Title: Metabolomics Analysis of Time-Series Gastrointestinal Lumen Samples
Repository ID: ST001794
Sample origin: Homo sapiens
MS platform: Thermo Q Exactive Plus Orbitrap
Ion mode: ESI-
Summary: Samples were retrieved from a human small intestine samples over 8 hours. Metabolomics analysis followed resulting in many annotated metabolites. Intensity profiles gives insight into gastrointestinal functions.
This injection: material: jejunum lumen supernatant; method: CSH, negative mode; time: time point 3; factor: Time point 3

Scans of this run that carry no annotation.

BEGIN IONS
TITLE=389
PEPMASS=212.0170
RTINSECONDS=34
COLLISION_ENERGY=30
92.049 29
134.026 4
136.042 22
141.000 27
146.096 40
148.111 100
156.011 23
END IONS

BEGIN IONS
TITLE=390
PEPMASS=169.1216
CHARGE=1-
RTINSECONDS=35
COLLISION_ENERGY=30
80.896 1
95.945 1
169.122 100
END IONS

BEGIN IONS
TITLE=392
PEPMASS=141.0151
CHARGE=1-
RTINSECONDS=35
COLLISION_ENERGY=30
81.427 96
101.966 100
103.585 87
106.992 87
134.758 86
END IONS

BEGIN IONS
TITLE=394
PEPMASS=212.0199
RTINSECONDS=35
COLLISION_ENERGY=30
92.049 34
136.042 25
141.000 35
146.096 51
148.111 100
156.011 21
END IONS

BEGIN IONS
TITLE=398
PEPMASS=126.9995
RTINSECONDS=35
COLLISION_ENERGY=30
104.571 100
112.896 99
END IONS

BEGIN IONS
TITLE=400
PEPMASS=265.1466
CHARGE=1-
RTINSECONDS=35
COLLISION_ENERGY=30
96.958 43
265.147 100
END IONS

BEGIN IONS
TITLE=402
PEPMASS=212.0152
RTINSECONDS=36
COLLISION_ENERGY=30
92.049 32
136.042 24
141.000 33
146.096 43
148.111 100
156.011 22
END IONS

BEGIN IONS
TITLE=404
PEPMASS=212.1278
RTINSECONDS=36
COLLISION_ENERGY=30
92.049 34
134.027 5
136.042 25
141.000 35
146.096 51
148.111 100
156.011 23
END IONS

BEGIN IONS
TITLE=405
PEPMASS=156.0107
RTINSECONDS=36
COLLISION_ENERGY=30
78.972 2
79.979 4
92.049 48
156.011 100
END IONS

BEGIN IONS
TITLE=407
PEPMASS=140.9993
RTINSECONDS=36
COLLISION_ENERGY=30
76.482 81
94.132 77
95.545 76
111.857 100
END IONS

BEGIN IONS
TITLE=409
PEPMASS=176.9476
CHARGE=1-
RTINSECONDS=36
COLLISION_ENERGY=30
156.941 100
158.937 8
176.947 20
END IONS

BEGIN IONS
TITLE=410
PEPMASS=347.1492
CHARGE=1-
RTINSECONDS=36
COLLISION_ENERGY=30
96.958 11
265.147 100
292.891 5
END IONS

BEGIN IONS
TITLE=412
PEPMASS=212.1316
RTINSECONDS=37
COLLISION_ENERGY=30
92.049 33
136.042 24
141.000 33
146.096 50
148.111 100
156.011 23
END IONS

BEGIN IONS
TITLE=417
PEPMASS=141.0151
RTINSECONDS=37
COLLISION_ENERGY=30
87.125 100
125.740 76
END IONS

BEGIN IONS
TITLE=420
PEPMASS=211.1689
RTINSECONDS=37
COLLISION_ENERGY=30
92.049 35
136.042 26
141.000 42
146.096 53
148.111 100
154.946 11
156.011 25
156.941 6
174.952 33
211.169 93
END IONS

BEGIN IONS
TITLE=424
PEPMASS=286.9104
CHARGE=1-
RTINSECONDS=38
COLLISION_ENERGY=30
214.913 6
232.923 100
END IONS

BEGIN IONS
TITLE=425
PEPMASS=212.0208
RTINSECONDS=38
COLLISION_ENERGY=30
92.049 30
134.026 6
136.042 21
141.000 29
146.096 51
148.111 100
156.011 22
212.025 10
END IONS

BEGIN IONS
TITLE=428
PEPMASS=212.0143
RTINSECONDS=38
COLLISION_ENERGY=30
92.049 31
134.026 7
136.042 23
141.000 31
146.096 48
148.111 100
156.011 21
END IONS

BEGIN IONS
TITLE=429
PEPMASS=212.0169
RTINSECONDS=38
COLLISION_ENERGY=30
92.049 31
134.026 7
136.042 25
141.000 36
146.096 47
148.111 100
156.011 25
END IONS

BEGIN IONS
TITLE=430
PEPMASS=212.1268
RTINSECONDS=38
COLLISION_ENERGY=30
92.049 35
134.026 5
136.042 26
141.000 36
146.096 51
148.111 100
156.011 29
212.123 7
END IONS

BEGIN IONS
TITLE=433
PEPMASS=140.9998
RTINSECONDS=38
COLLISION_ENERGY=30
70.473 100
78.750 90
114.795 83
END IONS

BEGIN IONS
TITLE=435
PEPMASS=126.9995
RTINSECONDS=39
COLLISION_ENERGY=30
89.042 83
96.575 89
103.346 100
END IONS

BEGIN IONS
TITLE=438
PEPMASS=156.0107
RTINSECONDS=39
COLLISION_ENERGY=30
78.972 2
79.979 2
92.049 48
156.011 100
END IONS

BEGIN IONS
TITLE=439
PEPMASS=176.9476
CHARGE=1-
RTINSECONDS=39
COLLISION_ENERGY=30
94.979 3
156.941 100
158.937 9
176.948 20
END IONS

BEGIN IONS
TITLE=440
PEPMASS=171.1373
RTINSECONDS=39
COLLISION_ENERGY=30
89.023 2
127.075 1
171.137 100
END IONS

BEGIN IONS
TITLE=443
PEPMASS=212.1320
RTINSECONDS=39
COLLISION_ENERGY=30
92.049 31
134.027 6
136.042 24
141.000 35
146.096 50
148.111 100
156.011 23
END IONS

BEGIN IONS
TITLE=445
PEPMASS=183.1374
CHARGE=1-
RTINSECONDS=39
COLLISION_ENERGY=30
183.137 100
END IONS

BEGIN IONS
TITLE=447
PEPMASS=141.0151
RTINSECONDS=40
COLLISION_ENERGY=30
81.400 90
82.200 100
89.481 75
89.898 92
END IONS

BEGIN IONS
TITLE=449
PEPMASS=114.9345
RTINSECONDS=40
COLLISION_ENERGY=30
114.829 1
114.934 100
115.029 1
END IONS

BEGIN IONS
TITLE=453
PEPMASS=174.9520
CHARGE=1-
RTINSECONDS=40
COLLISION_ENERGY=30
154.946 100
156.941 62
172.956 15
174.952 22
END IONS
